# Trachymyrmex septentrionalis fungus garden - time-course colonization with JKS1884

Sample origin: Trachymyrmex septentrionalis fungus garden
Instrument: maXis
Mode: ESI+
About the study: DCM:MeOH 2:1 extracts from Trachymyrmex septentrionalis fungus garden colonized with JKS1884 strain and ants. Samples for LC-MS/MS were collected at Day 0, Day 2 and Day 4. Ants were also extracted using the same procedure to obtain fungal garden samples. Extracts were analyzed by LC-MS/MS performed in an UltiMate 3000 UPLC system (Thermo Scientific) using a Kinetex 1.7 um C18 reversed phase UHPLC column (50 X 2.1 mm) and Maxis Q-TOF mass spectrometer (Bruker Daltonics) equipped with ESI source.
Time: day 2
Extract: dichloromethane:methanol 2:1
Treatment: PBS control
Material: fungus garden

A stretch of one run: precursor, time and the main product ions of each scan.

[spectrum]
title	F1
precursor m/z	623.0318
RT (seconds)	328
mass/charge	Rel. Int.
623.032	999
540.006	956
477.989	368
558.016	326
393.969	208
455.987	204
475.993	194
413.977	137
415.972	136
541.010	133
331.953	101
351.959	66
457.982	59
289.944	58

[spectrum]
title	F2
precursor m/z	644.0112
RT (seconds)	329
mass/charge	Rel. Int.
335.218	999
331.187	340
336.223	214
333.200	119
332.185	85
644.005	50
602.019	37

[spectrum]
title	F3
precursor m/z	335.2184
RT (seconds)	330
mass/charge	Rel. Int.
335.214	999
149.138	116
317.205	104
121.076	99
195.100	96
149.058	87
161.133	81
291.235	78
135.111	70
158.097	64
162.141	57
191.142	57
105.077	55
273.062	55

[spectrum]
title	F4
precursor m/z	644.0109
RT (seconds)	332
mass/charge	Rel. Int.
335.217	999
331.187	726
318.299	610
332.189	194
282.277	155
300.292	122
319.302	97
333.200	91
301.293	85
270.282	55
644.011	45
283.282	45
602.027	45
261.111	43

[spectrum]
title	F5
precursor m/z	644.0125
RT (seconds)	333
mass/charge	Rel. Int.
331.188	999
332.192	256
335.216	229
333.203	115
318.297	112
644.013	40

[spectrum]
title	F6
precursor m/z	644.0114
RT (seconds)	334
mass/charge	Rel. Int.
331.187	999
335.219	559
644.014	313
333.195	161
332.190	119
602.025	116
336.218	94
359.188	94
177.122	83
214.079	82
169.128	80
195.140	78
337.220	78
117.991	77

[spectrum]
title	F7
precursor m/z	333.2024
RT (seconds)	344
mass/charge	Rel. Int.
333.201	999
156.020	119
227.180	103
202.106	92
121.101	77
145.107	77
149.101	73
246.034	72
248.098	65
191.185	62
165.128	61
209.147	60
253.118	60
148.122	59

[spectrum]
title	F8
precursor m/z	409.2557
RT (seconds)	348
mass/charge	Rel. Int.
281.136	999
321.164	167
169.047	138
282.139	132
409.253	93
156.043	89
280.163	71
337.203	59
294.244	51
183.061	46
184.067	45
251.114	40
148.074	38
211.089	38

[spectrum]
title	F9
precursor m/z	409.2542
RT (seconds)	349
mass/charge	Rel. Int.
321.166	999
281.135	413
322.170	108
282.138	65
169.051	64
139.040	61
95.055	56
409.258	54
275.132	40
239.088	40
170.049	39
349.163	39
289.173	39
293.174	39

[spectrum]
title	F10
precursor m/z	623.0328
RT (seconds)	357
mass/charge	Rel. Int.
540.006	999
623.033	908
477.990	405
558.017	324
475.994	226
393.970	221
455.987	220
413.977	155
415.972	149
331.954	130
541.007	123
351.960	109
289.943	80
457.985	63

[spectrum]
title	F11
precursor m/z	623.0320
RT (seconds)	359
mass/charge	Rel. Int.
540.006	999
623.032	898
477.989	391
558.017	340
475.993	231
393.970	210
455.987	179
413.977	143
541.008	132
415.973	120
331.953	113
351.961	77
289.943	70
457.984	55

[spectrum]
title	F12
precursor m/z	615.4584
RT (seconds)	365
mass/charge	Rel. Int.
319.224	999
320.226	187
301.213	146
302.218	39

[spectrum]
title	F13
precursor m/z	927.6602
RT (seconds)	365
mass/charge	Rel. Int.
353.200	999
335.187	942
354.198	189
336.187	183
595.401	158
371.208	152
613.416	122
317.177	97
614.412	90
631.428	63
596.399	60
372.215	31
338.286	30

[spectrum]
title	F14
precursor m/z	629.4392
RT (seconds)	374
mass/charge	Rel. Int.
317.208	999
318.213	240
247.130	134
207.098	95
335.222	69
369.194	36
351.182	31

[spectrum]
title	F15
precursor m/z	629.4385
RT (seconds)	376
mass/charge	Rel. Int.
317.207	999
318.211	177
369.194	104
351.182	65
335.216	45
339.189	34
247.129	34

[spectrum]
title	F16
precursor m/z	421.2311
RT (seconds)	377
mass/charge	Rel. Int.
421.229	999
321.143	989
146.983	802
221.057	724
203.046	232
322.145	111
351.188	107
222.057	75
419.185	64
141.090	60
369.194	60
164.992	52
241.180	43
198.135	33

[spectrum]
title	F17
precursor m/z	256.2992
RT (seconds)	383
mass/charge	Rel. Int.
256.298	999
214.215	65
221.004	64
109.101	61
175.075	59
135.121	55
167.064	52
215.220	52

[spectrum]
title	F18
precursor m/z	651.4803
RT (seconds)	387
mass/charge	Rel. Int.
337.234	999
177.125	668
338.237	212
195.136	122
178.129	85
195.100	82
166.098	82
319.223	81
207.099	52
221.114	36

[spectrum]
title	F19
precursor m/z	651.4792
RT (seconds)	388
mass/charge	Rel. Int.
337.234	999
177.125	702
338.237	169
195.136	150
207.099	147
166.097	112
319.223	101
195.100	95
178.129	87
221.114	32

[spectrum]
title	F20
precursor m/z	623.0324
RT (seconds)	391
mass/charge	Rel. Int.
540.006	999
623.031	918
477.989	379
558.018	340
475.993	243
393.969	232
455.986	183
413.976	172
415.972	150
331.953	135
541.007	104
351.960	87
289.943	71
457.985	69

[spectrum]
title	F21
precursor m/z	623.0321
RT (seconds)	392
mass/charge	Rel. Int.
540.006	999
623.031	932
477.989	386
558.016	320
393.970	246
475.993	212
455.987	199
415.971	140
413.976	134
331.954	121
541.010	108
351.960	82
289.944	79
457.984	58

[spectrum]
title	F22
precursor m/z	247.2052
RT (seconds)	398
mass/charge	Rel. Int.
107.052	999
135.083	575
124.088	413
163.111	265
125.091	103
148.088	95
121.067	87
136.086	75
231.071	68
108.055	60
171.004	59
107.075	54
165.113	53
219.178	49

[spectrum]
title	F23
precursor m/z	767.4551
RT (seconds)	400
mass/charge	Rel. Int.
184.075	999
607.344	761
767.455	654
333.203	643
467.314	599
573.343	579
461.249	549
447.238	513
574.343	412
263.123	370
468.318	339
153.051	329
349.163	303
223.134	302

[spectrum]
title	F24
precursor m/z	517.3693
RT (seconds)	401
mass/charge	Rel. Int.
517.369	999
175.151	23
349.184	18
196.132	18
226.001	16
136.085	16
179.104	15
239.126	15
163.016	15
229.072	13
341.232	13
368.154	13
201.120	13
213.051	12

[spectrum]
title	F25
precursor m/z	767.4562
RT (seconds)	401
mass/charge	Rel. Int.
461.251	999
447.236	972
607.347	733
184.075	590
767.458	585
263.126	471
573.337	456
207.099	392
445.255	390
335.147	367
608.343	329
405.222	269
519.256	265
587.355	260

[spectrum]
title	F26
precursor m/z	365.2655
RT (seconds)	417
mass/charge	Rel. Int.
235.132	999
184.073	250
107.091	135
236.131	119
163.072	85
212.165	80
324.291	66
95.088	65
177.127	65
232.098	63
265.147	58
208.204	54
209.211	50
166.986	49

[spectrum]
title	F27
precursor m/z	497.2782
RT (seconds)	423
mass/charge	Rel. Int.
497.275	999
441.216	236
442.217	72
184.076	45
121.067	36
444.227	29
209.137	28
159.077	27
281.137	27
167.099	26
255.160	26
145.104	26
195.022	25
207.110	25

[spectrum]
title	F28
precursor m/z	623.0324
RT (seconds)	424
mass/charge	Rel. Int.
623.032	999
540.006	964
477.988	339
558.017	339
475.993	210
393.969	199
455.985	148
541.008	117
415.972	114
413.977	110
331.954	104
351.958	70
478.989	55
289.945	52

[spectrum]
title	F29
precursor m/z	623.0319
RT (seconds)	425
mass/charge	Rel. Int.
623.032	999
540.005	934
477.990	344
558.017	324
475.993	224
393.966	194
455.986	164
415.972	139
541.011	129
413.976	122
331.954	102
289.943	82
351.958	80
395.966	67

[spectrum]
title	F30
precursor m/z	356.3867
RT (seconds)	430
mass/charge	Rel. Int.
338.377	999
296.331	220
339.383	219
356.386	136
184.073	128
297.337	122
100.116	71
282.317	41
354.371	39
206.192	31

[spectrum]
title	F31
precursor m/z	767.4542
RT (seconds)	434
mass/charge	Rel. Int.
184.074	999
435.233	427
765.543	339
449.250	148
164.008	115
561.340	104
595.341	96
120.967	86
185.079	80
596.343	80
323.141	76
603.533	71
237.139	67
195.106	61

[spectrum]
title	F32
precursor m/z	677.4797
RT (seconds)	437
mass/charge	Rel. Int.
677.482	999
221.114	151
227.132	91
195.101	67
111.083	65
335.215	64
249.116	61
481.256	60
207.097	59
125.094	58
405.220	55
351.236	54
151.111	52
271.179	52

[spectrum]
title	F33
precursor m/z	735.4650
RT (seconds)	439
mass/charge	Rel. Int.
184.074	999
647.374	522
463.268	247
648.380	224
333.201	200
613.375	182
223.132	182
391.246	170
517.348	161
487.262	142
335.218	131
559.289	119
311.143	113
351.180	113

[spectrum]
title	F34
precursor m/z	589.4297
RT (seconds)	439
mass/charge	Rel. Int.
411.361	999
589.432	659
412.365	256
393.363	37
429.376	35
95.087	30

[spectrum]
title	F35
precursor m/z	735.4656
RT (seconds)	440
mass/charge	Rel. Int.
487.267	999
647.375	873
184.075	613
463.265	466
575.356	445
501.279	400
648.383	389
613.369	337
488.269	336
333.204	283
335.218	280
485.288	271
475.267	257
207.100	247

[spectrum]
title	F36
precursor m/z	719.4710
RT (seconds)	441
mass/charge	Rel. Int.
184.074	999
559.360	703
631.381	684
487.265	502
463.263	372
577.513	356
575.356	306
560.363	275
573.375	252
153.055	191
375.250	184
223.128	171
632.382	171
303.156	166

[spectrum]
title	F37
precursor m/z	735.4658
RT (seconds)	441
mass/charge	Rel. Int.
184.074	999
575.354	835
487.268	802
423.234	738
647.376	714
407.241	599
335.219	570
263.126	544
557.344	516
435.235	465
501.282	395
391.243	349
333.203	339
405.259	331

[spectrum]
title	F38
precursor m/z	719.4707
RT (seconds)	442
mass/charge	Rel. Int.
184.073	999
487.266	763
631.379	758
559.361	581
463.266	320
557.355	309
575.352	271
573.370	248
311.145	242
577.521	241
335.220	226
373.233	223
719.468	216
632.383	204

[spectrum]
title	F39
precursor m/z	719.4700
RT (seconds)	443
mass/charge	Rel. Int.
184.074	999
631.381	781
559.359	655
575.353	610
423.233	534
447.234	495
487.266	490
591.353	377
335.147	350
573.373	346
719.464	340
263.125	318
576.357	313
405.264	307

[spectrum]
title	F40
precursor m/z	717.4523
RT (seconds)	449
mass/charge	Rel. Int.
184.074	999
577.523	417
578.524	202
436.342	194
629.363	168
531.322	157
447.238	152
195.102	133
223.132	133
337.274	129
265.247	114
337.198	110
717.447	108
557.338	107

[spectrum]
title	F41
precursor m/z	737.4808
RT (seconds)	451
mass/charge	Rel. Int.
184.073	999
322.139	205
475.266	202
737.485	185
563.350	184
185.076	171
333.201	170
211.059	161
311.142	161
703.460	148
223.131	144
335.149	138
183.101	132
335.235	127

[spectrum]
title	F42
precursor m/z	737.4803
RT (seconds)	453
mass/charge	Rel. Int.
184.075	999
423.235	319
737.475	316
223.128	311
573.343	297
607.349	257
435.243	241
263.123	237
335.146	230
405.228	219
437.246	212
577.372	194
517.350	187
333.202	183

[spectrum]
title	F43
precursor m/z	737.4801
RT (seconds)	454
mass/charge	Rel. Int.
184.074	999
423.233	919
577.372	875
223.129	787
263.126	659
737.482	636
207.100	559
253.105	531
435.238	489
211.057	477
335.152	441
607.341	421
322.140	402
311.146	389

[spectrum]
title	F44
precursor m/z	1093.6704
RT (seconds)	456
mass/charge	Rel. Int.
1093.667	999
667.636	184
181.050	156
666.644	145
1060.663	145
1091.646	137
587.347	132
933.568	120
633.369	111
900.561	107
275.201	105
315.195	105
783.452	104
503.258	103

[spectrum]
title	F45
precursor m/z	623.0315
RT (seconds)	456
mass/charge	Rel. Int.
540.006	999
623.032	909
477.988	439
558.017	367
393.970	265
455.987	234
475.993	221
415.972	162
413.976	153
331.953	152
541.008	124
351.959	95
289.943	84
457.983	75

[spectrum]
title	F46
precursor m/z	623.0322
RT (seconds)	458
mass/charge	Rel. Int.
540.005	999
623.031	813
477.987	378
558.017	302
393.970	229
475.994	225
455.987	204
413.976	161
415.972	157
331.953	136
541.008	123
351.959	86
457.986	79
353.954	66

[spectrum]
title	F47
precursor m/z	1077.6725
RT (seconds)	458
mass/charge	Rel. Int.
1077.674	999
917.559	250
989.575	115
771.466	103
990.589	101
1075.671	97
333.205	80
1043.664	74
615.351	70
533.288	63
641.362	63
571.362	62
699.451	62
772.472	62

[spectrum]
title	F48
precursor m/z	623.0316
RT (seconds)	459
mass/charge	Rel. Int.
540.006	999
623.032	992
477.988	441
558.017	372
393.970	227
475.994	215
455.988	201
413.976	168
415.971	162
541.008	125
331.955	115
351.961	95
289.942	83
353.955	70

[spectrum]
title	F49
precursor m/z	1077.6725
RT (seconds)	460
mass/charge	Rel. Int.
1077.673	999
917.562	144
918.566	101
989.589	92
1075.649	78
931.579	67
587.358	54
757.453	52
1043.673	47
932.583	46
589.334	46
990.588	46
753.451	45
771.467	41

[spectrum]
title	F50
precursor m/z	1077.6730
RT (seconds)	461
mass/charge	Rel. Int.
1077.673	999
917.560	194
989.587	113
918.562	110
933.561	77
1075.656	70
931.582	64
915.570	61
757.443	53
771.467	53
990.587	51
1043.672	49
333.202	48
883.555	47

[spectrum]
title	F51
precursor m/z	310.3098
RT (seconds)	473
mass/charge	Rel. Int.
310.308	999
308.297	855
107.087	591
278.117	374
256.265	349
271.272	298
107.065	293
181.123	293
230.141	289
184.087	285
95.088	280
142.125	276
109.029	272
182.110	259

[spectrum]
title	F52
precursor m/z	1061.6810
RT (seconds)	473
mass/charge	Rel. Int.
1061.678	999
973.594	190
901.571	165
1059.672	160
915.568	159
975.610	153
902.573	130
755.478	118
974.581	109
741.502	98
903.584	97
899.579	94
727.461	93
333.202	92

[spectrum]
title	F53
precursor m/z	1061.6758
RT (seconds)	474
mass/charge	Rel. Int.
1061.682	999
901.564	282
1059.678	205
741.451	186
973.594	175
975.590	159
729.455	154
902.590	152
629.363	134
1028.692	133
899.594	132
759.480	131
829.490	120
916.589	117

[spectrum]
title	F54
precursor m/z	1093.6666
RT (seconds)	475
mass/charge	Rel. Int.
1093.669	999
1091.652	259
465.242	226
615.355	213
921.558	204
577.335	197
666.634	192
741.455	183
977.588	171
933.559	165
667.636	164
922.564	158
587.353	154
799.463	152

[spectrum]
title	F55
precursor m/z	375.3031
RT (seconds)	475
mass/charge	Rel. Int.
375.302	999
250.170	796
249.163	743
235.148	567
251.178	524
209.131	351
223.148	285
195.115	281
157.103	261
211.149	197
234.140	196
208.123	175
197.134	171
236.152	167

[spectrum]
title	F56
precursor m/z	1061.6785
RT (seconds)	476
mass/charge	Rel. Int.
1061.681	999
901.567	290
1059.666	236
902.567	209
741.456	174
973.585	166
755.479	143
975.598	141
915.590	119
899.593	116
1027.690	114
867.562	111
903.578	105
335.220	100

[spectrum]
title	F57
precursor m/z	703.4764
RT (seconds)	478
mass/charge	Rel. Int.
527.297	999
615.386	816
184.074	416
335.221	336
597.375	328
616.390	325
528.300	305
303.156	263
247.129	259
486.293	216
391.245	208
463.267	202
503.298	191
515.293	159

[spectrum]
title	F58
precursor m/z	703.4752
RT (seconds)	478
mass/charge	Rel. Int.
615.387	999
527.295	923
597.376	667
463.265	539
335.217	502
303.155	502
184.074	489
391.246	430
616.391	412
247.130	383
528.299	377
317.208	296
211.057	293
475.265	252

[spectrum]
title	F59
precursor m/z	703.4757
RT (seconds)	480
mass/charge	Rel. Int.
184.074	999
615.385	833
527.296	623
487.266	599
463.269	577
597.374	575
335.218	443
502.360	441
391.244	440
616.386	353
223.131	333
247.128	316
311.147	297
475.266	293

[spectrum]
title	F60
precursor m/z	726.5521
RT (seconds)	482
mass/charge	Rel. Int.
184.074	999
274.251	305
275.236	249
589.556	214
257.227	169
292.264	153
245.225	120
145.102	95
528.478	79
159.119	69
587.544	67
337.272	60
272.260	60
231.213	57
